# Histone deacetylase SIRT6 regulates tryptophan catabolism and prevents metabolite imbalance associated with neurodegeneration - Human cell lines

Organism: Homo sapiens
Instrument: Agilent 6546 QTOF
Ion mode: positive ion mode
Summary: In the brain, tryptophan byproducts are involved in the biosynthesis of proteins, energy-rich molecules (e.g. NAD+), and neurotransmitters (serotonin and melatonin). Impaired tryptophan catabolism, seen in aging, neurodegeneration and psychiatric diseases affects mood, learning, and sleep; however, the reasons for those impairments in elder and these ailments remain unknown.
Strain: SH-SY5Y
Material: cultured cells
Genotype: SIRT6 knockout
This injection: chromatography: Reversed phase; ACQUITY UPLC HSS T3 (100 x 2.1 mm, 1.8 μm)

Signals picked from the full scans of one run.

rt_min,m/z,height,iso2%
0.26,118.094,3.5e4,-
1.13,85.088,6.7e4,-
1.13,102.617,5.8e4,-
1.13,94.103,2.9e4,-
1.15,58.065,4.8e4,-
1.15,320.301,2.6e4,-
1.17,245.233,8.0e4,-
1.17,291.640,3.4e4,-
1.17,172.181,3.1e4,-
1.17,145.607,2.4e4,-
1.17,86.594,2.1e4,-
1.17,353.539,2.0e4,-
1.17,65.073,2.0e4,-
1.17,154.612,1.9e4,-
1.17,178.120,1.8e4,-
1.20,300.645,1.1e5,-
1.20,109.597,6.1e4,-
1.20,377.676,2.7e4,-
1.20,458.702,2.4e4,-
1.22,355.974,2.3e4,-
1.22,335.461,2.0e4,-
1.24,255.939,1.3e5,17
1.24,82.537,1.1e5,-
1.24,169.046,7.5e4,20
1.24,141.006,5.0e4,43
1.24,190.979,4.7e4,-
1.24,149.953,4.1e4,-
1.24,296.965,4.0e4,-
1.24,354.129,3.0e4,-
1.24,151.949,2.6e4,-
1.24,192.976,2.5e4,-
1.24,93.011,2.5e4,-
1.24,83.536,2.3e4,-
1.24,263.933,2.0e4,-
1.24,146.497,1.7e4,-
1.26,128.019,1.4e5,16
1.26,66.019,1.4e5,-
1.26,77.993,1.3e5,19
1.26,156.014,1.0e5,-
1.26,82.022,8.8e4,-
1.26,110.509,7.7e4,-
1.26,337.969,6.7e4,-
1.26,182.962,6.6e4,-
1.26,62.024,6.1e4,-
1.26,131.022,5.9e4,-
1.26,102.034,5.8e4,-
1.26,131.521,5.7e4,-
1.26,241.999,5.6e4,-
1.26,117.997,5.0e4,-
1.26,51.985,4.9e4,-
1.26,423.954,4.6e4,-
1.26,82.014,4.6e4,-
1.26,50.988,4.5e4,-
1.26,67.021,4.2e4,-
1.26,338.969,4.1e4,-
1.26,115.123,3.6e4,-
1.26,339.967,3.6e4,-
1.26,69.983,3.2e4,-
1.26,382.927,3.2e4,-
1.26,83.517,3.0e4,-
1.26,310.975,2.9e4,-
1.26,424.955,2.9e4,-
1.26,138.511,2.9e4,-
1.26,170.041,2.9e4,-
1.26,192.061,2.8e4,-
1.26,114.987,2.7e4,-
1.26,311.972,2.6e4,-
1.26,96.011,2.6e4,-
1.26,82.039,2.5e4,-
1.26,281.978,2.5e4,-
1.26,280.993,2.5e4,-
1.26,280.979,2.5e4,-
1.26,270.946,2.3e4,-
1.26,269.948,2.3e4,-
1.26,184.960,2.1e4,-
1.26,91.014,1.9e4,-
1.26,244.946,1.9e4,-
1.26,383.929,1.8e4,-
1.26,116.524,1.8e4,-
1.26,254.986,1.8e4,-
1.26,68.016,1.8e4,-
1.26,242.999,1.8e4,-
1.26,281.479,1.7e4,-
1.28,103.123,1.1e5,-
1.28,84.959,1.1e5,-
1.28,399.143,7.2e4,-
1.28,102.055,6.9e4,-
1.28,200.076,6.8e4,-
1.28,298.096,6.6e4,-
1.28,89.107,5.5e4,-
1.28,132.077,4.1e4,-
1.28,83.037,2.7e4,-
1.28,234.181,2.1e4,-
1.28,79.586,2.0e4,-
1.28,132.998,1.9e4,-
1.28,201.651,1.8e4,-
1.30,308.217,1.3e5,-
1.30,72.081,6.6e4,-
1.30,145.049,4.3e4,-
1.30,70.979,3.6e4,-
1.30,425.952,3.1e4,29
1.30,198.940,2.9e4,-
1.30,353.946,2.6e4,-
1.30,84.081,2.6e4,-
1.30,263.146,2.4e4,-
1.30,85.028,2.3e4,-
1.30,218.186,2.2e4,-
1.30,130.134,2.0e4,-
1.30,95.545,1.9e4,-
1.30,171.005,1.9e4,-
1.30,129.979,1.9e4,-
1.30,76.555,1.8e4,-
1.30,243.997,1.7e4,-
1.32,51.057,1.3e5,-
1.32,133.097,9.8e4,-
1.32,130.086,8.6e4,-
1.32,309.974,6.6e4,-
1.32,268.947,5.4e4,-
1.32,325.160,3.8e4,-
1.32,214.140,2.7e4,-
1.32,487.212,2.4e4,-
1.32,384.926,2.1e4,-
1.34,318.937,9.3e4,-
1.34,386.924,7.5e4,-
1.34,140.068,6.8e4,-
1.34,215.087,5.4e4,-
1.34,152.947,4.6e4,-
1.34,160.181,3.9e4,-
1.34,136.969,3.4e4,-
1.34,252.947,3.1e4,-
1.34,600.282,2.1e4,-
1.34,215.233,2.0e4,-
1.34,193.974,2.0e4,-
1.34,75.092,1.7e4,-
1.36,408.919,1.4e5,18
1.36,105.042,1.4e5,-
1.36,430.913,1.1e5,-
1.36,169.094,1.0e5,-
1.36,476.906,9.4e4,-
1.36,544.893,8.1e4,-
1.36,498.901,7.5e4,-
1.36,168.147,7.5e4,-
1.36,612.881,7.5e4,22
1.36,566.888,7.0e4,-
1.36,132.003,6.2e4,-
1.36,634.875,5.9e4,-
1.36,680.868,5.7e4,-
1.36,111.089,5.4e4,-
1.36,206.954,5.1e4,-
1.36,702.862,4.8e4,-
1.36,178.058,4.5e4,-
1.36,65.012,4.4e4,-
1.36,279.229,3.7e4,-
1.36,884.830,3.3e4,-
1.36,770.850,3.2e4,-
1.36,259.064,3.1e4,-
1.36,124.037,2.8e4,-
1.36,838.837,2.6e4,-
1.36,307.260,2.4e4,-
1.36,542.910,2.2e4,-
1.36,952.817,2.0e4,-
1.36,790.847,1.9e4,-
1.38,406.948,1.0e5,-
1.38,474.935,9.3e4,-
1.38,496.917,7.9e4,-
1.38,564.904,6.5e4,-
1.38,573.944,6.4e4,-
1.38,595.929,6.1e4,-
1.38,572.903,5.8e4,-
1.38,594.884,4.8e4,-
1.38,550.912,4.3e4,-
1.38,662.872,4.3e4,-
1.38,384.966,4.2e4,-
1.38,632.890,4.2e4,-
1.38,684.854,3.9e4,-
1.38,641.922,3.6e4,-
1.38,106.950,3.4e4,-
1.38,708.865,3.4e4,-
1.38,549.934,3.3e4,-
1.38,571.918,3.1e4,-
1.38,700.876,2.9e4,-
1.38,731.892,2.7e4,-
1.38,752.840,2.7e4,-
1.38,365.275,1.9e4,-
1.38,820.829,1.9e4,-
1.40,674.033,1.2e5,-
1.40,164.920,1.1e5,-
1.40,764.003,1.0e5,-
1.40,831.990,8.3e4,-
1.40,696.015,6.9e4,-
1.40,742.019,6.7e4,-
1.40,663.914,5.7e4,-
1.40,899.977,5.2e4,-
1.40,685.898,4.5e4,-
1.40,967.964,3.6e4,-
1.40,753.885,3.1e4,-
1.40,639.904,3.1e4,-
1.40,821.872,2.0e4,-
1.43,191.076,9.2e4,-
1.43,242.925,4.4e4,-
1.43,226.961,3.6e4,-
1.43,200.040,3.6e4,-
1.43,225.205,3.3e4,-
1.43,142.948,1.7e4,-
1.45,148.935,1.1e5,-
1.45,169.058,9.1e4,-
1.45,184.073,6.4e4,-
1.45,203.052,4.9e4,-
1.45,222.029,2.4e4,-
1.45,147.076,1.8e4,-
1.47,138.906,1.2e5,-
1.47,82.945,1.2e5,-
1.47,140.903,8.5e4,-
1.47,196.865,5.7e4,-
1.47,198.862,5.1e4,-
1.47,96.922,4.0e4,-
1.47,326.805,1.7e4,-
1.59,146.165,1.3e5,-
1.59,203.223,8.9e4,-
1.61,158.165,8.8e4,-
1.61,215.223,8.2e4,-
1.61,206.893,7.1e4,-
1.61,208.890,3.9e4,-
1.61,266.849,3.6e4,-
1.61,264.852,3.6e4,-
1.61,324.808,3.0e4,-
1.61,216.922,2.7e4,-
1.61,382.766,2.5e4,-
1.61,245.233,2.3e4,-
1.61,322.811,2.2e4,-
1.61,440.725,2.1e4,-
1.61,442.722,2.0e4,-
1.61,380.769,1.9e4,-
1.61,384.763,1.9e4,-
1.61,500.680,1.7e4,-
1.63,399.143,5.4e4,-
1.63,264.013,4.7e4,-
1.63,170.032,2.5e4,-
1.63,151.048,1.8e4,-
1.63,266.010,1.8e4,-
1.66,122.071,1.2e5,-
1.66,372.737,1.1e5,-
1.66,258.817,1.1e5,-
1.66,154.059,1.0e5,-
1.66,430.696,1.0e5,-
1.66,432.693,1.0e5,-
1.66,312.782,9.8e4,-
1.66,316.776,9.6e4,-
1.66,374.734,8.6e4,-
1.66,191.040,7.9e4,-
1.66,219.026,7.3e4,-
1.66,490.651,7.0e4,-
1.66,488.654,6.3e4,-
1.66,370.740,6.3e4,-
1.66,434.690,5.5e4,-
1.66,160.034,5.2e4,-
1.66,606.569,4.9e4,-
1.66,782.441,4.9e4,-
1.66,548.610,4.9e4,-
1.66,428.699,4.6e4,-
1.66,492.648,4.4e4,-
1.66,780.444,4.3e4,-
1.66,388.711,4.2e4,-
1.66,608.565,4.1e4,-
1.66,330.753,4.0e4,-
1.66,798.415,3.9e4,-
1.66,784.438,3.9e4,-
1.66,270.797,3.8e4,-
1.66,376.731,3.7e4,-
1.66,446.670,3.7e4,-
1.66,546.612,3.7e4,-
1.66,164.029,3.6e4,-
1.66,550.607,3.6e4,-
1.66,448.667,3.6e4,-
1.66,275.951,3.5e4,-
1.66,318.773,3.4e4,-
1.66,248.998,3.3e4,-
1.66,390.708,3.3e4,-
1.66,604.571,3.1e4,-
1.66,332.750,3.0e4,-
1.66,800.412,2.9e4,-
1.66,506.625,2.9e4,-
1.66,796.418,2.8e4,-
1.66,144.047,2.8e4,-
1.66,664.527,2.7e4,-
1.66,504.628,2.6e4,-
1.66,271.964,2.6e4,-
1.66,786.435,2.5e4,-
1.66,486.657,2.5e4,-
1.66,277.948,2.3e4,-
1.66,318.969,2.3e4,-
1.66,328.756,2.3e4,-
1.66,134.019,2.3e4,-
1.66,666.524,2.3e4,-
1.66,778.447,2.2e4,-
1.66,450.664,2.2e4,-
1.66,610.562,2.2e4,-
1.66,306.957,2.1e4,-
1.66,624.539,2.1e4,-
1.66,564.584,2.1e4,-
1.66,386.714,2.0e4,-
1.66,285.995,2.0e4,-
1.66,508.622,1.9e4,-
1.66,622.542,1.9e4,-
1.66,494.646,1.9e4,-
1.66,552.604,1.8e4,-
1.66,662.530,1.8e4,-
1.66,436.687,1.7e4,-
1.66,214.006,1.7e4,-
1.68,143.031,9.5e4,-
1.68,200.859,6.7e4,-
1.68,136.048,5.5e4,-
1.68,272.794,4.9e4,-
1.68,142.900,4.1e4,-
1.68,214.836,4.0e4,-
1.68,199.032,3.5e4,-
1.68,212.839,3.4e4,-
1.68,253.969,3.0e4,-
1.68,154.026,2.7e4,-
1.68,274.791,2.5e4,-
1.68,260.814,2.5e4,-
1.68,237.996,2.5e4,-
1.68,245.113,2.4e4,-
1.68,261.011,2.3e4,-
1.68,70.065,2.3e4,-
1.68,112.896,2.1e4,-
1.68,227.223,1.8e4,-
1.70,170.042,1.4e5,-
1.70,96.922,1.1e5,-
1.70,316.891,8.0e4,-
1.70,192.024,8.0e4,-
1.70,98.919,5.7e4,-
1.70,338.101,5.6e4,-
1.70,434.805,5.2e4,-
1.70,318.888,5.2e4,-
1.70,194.966,4.3e4,-
1.70,376.847,4.2e4,-
1.70,185.042,3.8e4,-
1.70,192.032,3.2e4,-
1.70,234.025,3.0e4,-
1.70,249.982,3.0e4,-
1.70,341.148,2.3e4,-
1.70,216.014,2.2e4,-
1.70,154.880,2.1e4,-
1.70,257.233,1.9e4,-
1.70,404.047,1.8e4,-
1.70,657.122,1.7e4,-
1.72,203.150,9.0e4,-
1.72,277.967,8.0e4,-
1.72,318.053,7.0e4,-
1.72,236.951,6.5e4,-
1.72,395.881,6.4e4,-
1.72,156.042,5.4e4,-
1.72,279.964,5.3e4,-
1.72,337.922,5.0e4,-
1.72,335.925,4.9e4,-
1.72,393.884,4.7e4,-
1.72,369.249,4.3e4,-
1.72,453.839,4.1e4,-
1.72,360.083,3.7e4,-
1.72,257.147,3.6e4,-
1.72,255.985,3.6e4,-
1.72,235.982,3.4e4,-
1.72,325.142,3.1e4,-
1.72,397.878,2.8e4,-
1.72,301.110,2.7e4,-
1.72,455.836,2.6e4,-
1.72,257.981,2.4e4,-
1.72,382.064,2.0e4,-
1.74,134.027,1.0e5,-
1.74,327.158,8.0e4,-
1.74,190.992,6.9e4,-
1.74,112.037,4.9e4,-
1.74,232.061,3.8e4,-
1.74,210.079,3.8e4,-
1.74,248.035,2.6e4,-
1.74,231.097,2.2e4,-
1.74,150.112,1.9e4,-
1.74,227.064,1.8e4,-
1.76,489.953,1.4e5,75
1.76,783.042,9.2e4,-
1.76,390.010,8.9e4,13
1.76,549.909,6.5e4,-
1.76,547.912,6.2e4,-
1.76,538.569,6.0e4,-
1.76,924.995,5.7e4,-
1.76,607.867,5.1e4,-
1.76,841.001,4.9e4,-
1.76,447.969,4.8e4,-
1.76,605.870,4.1e4,-
1.76,148.133,4.1e4,-
1.76,189.087,4.0e4,-
1.76,842.998,3.8e4,-
1.76,665.826,3.2e4,-
1.76,505.927,3.2e4,-
1.76,255.058,3.2e4,-
1.76,946.977,2.8e4,-
1.76,507.924,2.8e4,-
1.76,449.966,2.4e4,-
1.76,493.947,2.1e4,-
